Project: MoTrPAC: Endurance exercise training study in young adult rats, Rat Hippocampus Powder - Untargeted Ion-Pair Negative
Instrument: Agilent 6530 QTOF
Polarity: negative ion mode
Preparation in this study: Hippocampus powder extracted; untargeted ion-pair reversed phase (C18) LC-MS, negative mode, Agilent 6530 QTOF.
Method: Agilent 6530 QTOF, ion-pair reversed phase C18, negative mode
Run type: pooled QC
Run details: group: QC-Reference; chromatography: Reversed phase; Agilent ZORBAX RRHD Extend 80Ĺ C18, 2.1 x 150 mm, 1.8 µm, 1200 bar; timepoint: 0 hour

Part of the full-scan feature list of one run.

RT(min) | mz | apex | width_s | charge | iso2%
17.06 | 1080.819 | 1.5e3 | 7 | 1 | -
17.06 | 1108.850 | 1.4e3 | 10 | 1 | -
17.06 | 705.178 | 1.3e3 | 8 | - | -
17.06 | 351.250 | 1.2e3 | 8 | - | -
17.06 | 1066.832 | 1.1e3 | 12 | - | -
17.06 | 1013.861 | 1.0e3 | 8 | - | -
17.08 | 561.487 | 1.4e3 | 9 | - | -
17.08 | 539.503 | 1.1e3 | 9 | - | -
17.08 | 786.535 | 1.0e3 | 11 | - | -
17.08 | 1068.794 | 8.6e2 | 7 | - | -
17.10 | 1011.853 | 1.6e3 | 15 | - | -
17.10 | 794.571 | 1.2e3 | 14 | - | -
17.11 | 697.537 | 3.0e3 | 7 | 1 | -
17.11 | 921.788 | 1.5e3 | 4 | - | -
17.11 | 572.313 | 1.3e3 | 8 | - | -
17.11 | 618.299 | 1.0e3 | 32 | - | -
17.11 | 817.524 | 8.8e2 | 8 | - | -
17.13 | 605.406 | 2.6e3 | 7 | 1 | -
17.13 | 564.345 | 1.7e3 | 7 | - | -
17.13 | 779.543 | 1.4e3 | 7 | - | -
17.13 | 481.124 | 1.1e3 | 74 | - | -
17.15 | 555.290 | 2.8e3 | 8 | - | -
17.15 | 782.539 | 2.4e3 | 11 | - | -
17.15 | 668.403 | 2.2e3 | 8 | - | -
17.15 | 726.526 | 2.0e3 | 5 | - | -
17.15 | 945.577 | 1.5e3 | 33 | - | -
17.15 | 564.214 | 1.3e3 | 4 | - | -
17.15 | 874.577 | 1.2e3 | 8 | - | -
17.15 | 778.581 | 9.5e2 | 16 | - | -
17.16 | 558.268 | 3.0e3 | 7 | - | -
17.16 | 843.577 | 2.6e3 | 10 | - | -
17.16 | 723.553 | 2.2e3 | 6 | - | -
17.16 | 1055.891 | 2.2e3 | 7 | 1 | -
17.16 | 1009.831 | 1.9e3 | 7 | 1 | -
17.16 | 491.191 | 1.3e3 | 6 | - | -
17.16 | 640.268 | 1.2e3 | 9 | - | -
17.16 | 1037.877 | 1.2e3 | 5 | 1 | -
17.16 | 587.502 | 1.1e3 | 8 | - | -
17.16 | 643.242 | 1.1e3 | 7 | - | -
17.16 | 646.216 | 8.4e2 | 5 | - | -
17.18 | 561.239 | 2.3e3 | 8 | - | -
17.18 | 958.614 | 1.8e3 | 7 | - | -
17.18 | 383.317 | 1.3e3 | 9 | - | -
17.18 | 754.501 | 9.4e2 | 20 | - | -
17.18 | 1045.501 | 9.2e2 | 9 | - | -
17.20 | 957.617 | 1.7e3 | 6 | - | -
17.20 | 944.576 | 1.4e3 | 16 | - | -
17.20 | 734.621 | 1.3e3 | 14 | - | -
17.20 | 639.577 | 1.2e3 | 8 | - | -
17.21 | 446.332 | 2.0e3 | 7 | 1 | -
17.21 | 969.579 | 1.7e3 | 24 | - | -
17.21 | 494.328 | 1.6e3 | 42 | - | -
17.21 | 705.583 | 1.5e3 | 17 | - | -
17.21 | 970.538 | 1.1e3 | 9 | - | -
17.25 | 706.379 | 1.5e3 | 7 | 1 | -
17.25 | 683.948 | 1.3e3 | 24 | - | -
17.25 | 548.265 | 8.3e2 | 6 | - | -
17.26 | 684.398 | 3.3e3 | 8 | 1 | -
17.26 | 861.583 | 2.8e3 | 14 | 1 | -
17.26 | 897.625 | 1.3e3 | 9 | - | -
17.28 | 590.445 | 2.0e3 | 7 | - | -
17.28 | 944.526 | 2.0e3 | 32 | - | -
17.28 | 141.017 | 1.7e3 | 39 | - | -
17.28 | 707.557 | 1.5e3 | 9 | - | -
17.28 | 702.596 | 1.3e3 | 8 | - | -
17.28 | 796.556 | 1.3e3 | 20 | - | -
17.28 | 958.618 | 1.2e3 | 14 | - | -
17.30 | 748.606 | 1.5e3 | 8 | - | -
17.30 | 492.346 | 1.3e3 | 6 | - | -
17.31 | 944.544 | 1.8e3 | 7 | - | -
17.31 | 876.554 | 1.1e3 | 13 | - | -
17.31 | 915.592 | 1.1e3 | 10 | - | -
17.31 | 557.324 | 1.1e3 | 11 | - | -
17.31 | 923.865 | 9.1e2 | 16 | - | -
17.31 | 225.994 | 8.9e2 | 10 | - | -
17.31 | 839.567 | 8.8e2 | 10 | - | -
17.31 | 726.938 | 8.6e2 | 7 | - | -
17.33 | 477.952 | 2.3e3 | 6 | - | -
17.33 | 472.346 | 1.6e3 | 8 | - | -
17.33 | 850.540 | 1.5e3 | 12 | - | -
17.33 | 373.311 | 1.4e3 | 7 | - | -
17.33 | 1058.535 | 1.2e3 | 14 | - | -
17.33 | 899.597 | 9.2e2 | 12 | - | -
17.33 | 900.531 | 8.5e2 | 8 | - | -
17.35 | 991.458 | 1.9e3 | 25 | - | -
17.35 | 784.550 | 1.3e3 | 30 | - | -
17.35 | 742.649 | 1.3e3 | 28 | - | -
17.36 | 895.584 | 1.4e3 | 13 | - | -
17.36 | 519.939 | 1.0e3 | 21 | - | -
17.36 | 591.393 | 8.8e2 | 6 | - | -
17.36 | 798.546 | 8.5e2 | 7 | - | -
17.38 | 793.571 | 2.8e3 | 7 | - | -
17.38 | 399.323 | 1.9e3 | 9 | - | -
17.38 | 379.284 | 1.8e3 | 8 | - | -
17.38 | 392.975 | 1.6e3 | 21 | - | -
17.38 | 382.257 | 1.4e3 | 8 | - | -
17.38 | 903.573 | 1.2e3 | 14 | - | -
17.38 | 778.540 | 1.1e3 | 21 | - | -
17.38 | 483.901 | 9.5e2 | 9 | - | -
17.38 | 1144.521 | 9.3e2 | 21 | - | -
17.41 | 745.605 | 1.8e3 | 23 | - | -
17.41 | 821.633 | 1.3e3 | 33 | - | -
17.41 | 832.568 | 9.9e2 | 21 | - | -
17.41 | 415.329 | 9.0e2 | 6 | - | -
17.43 | 1018.477 | 2.4e3 | 16 | - | -
17.43 | 971.543 | 1.1e3 | 8 | - | -
17.43 | 894.612 | 1.1e3 | 17 | - | -
17.43 | 814.565 | 1.1e3 | 17 | - | -
17.45 | 707.552 | 1.9e3 | 16 | - | -
17.45 | 335.296 | 1.8e3 | 6 | - | -
17.45 | 945.527 | 1.6e3 | 5 | - | -
17.46 | 781.572 | 1.8e3 | 26 | - | -
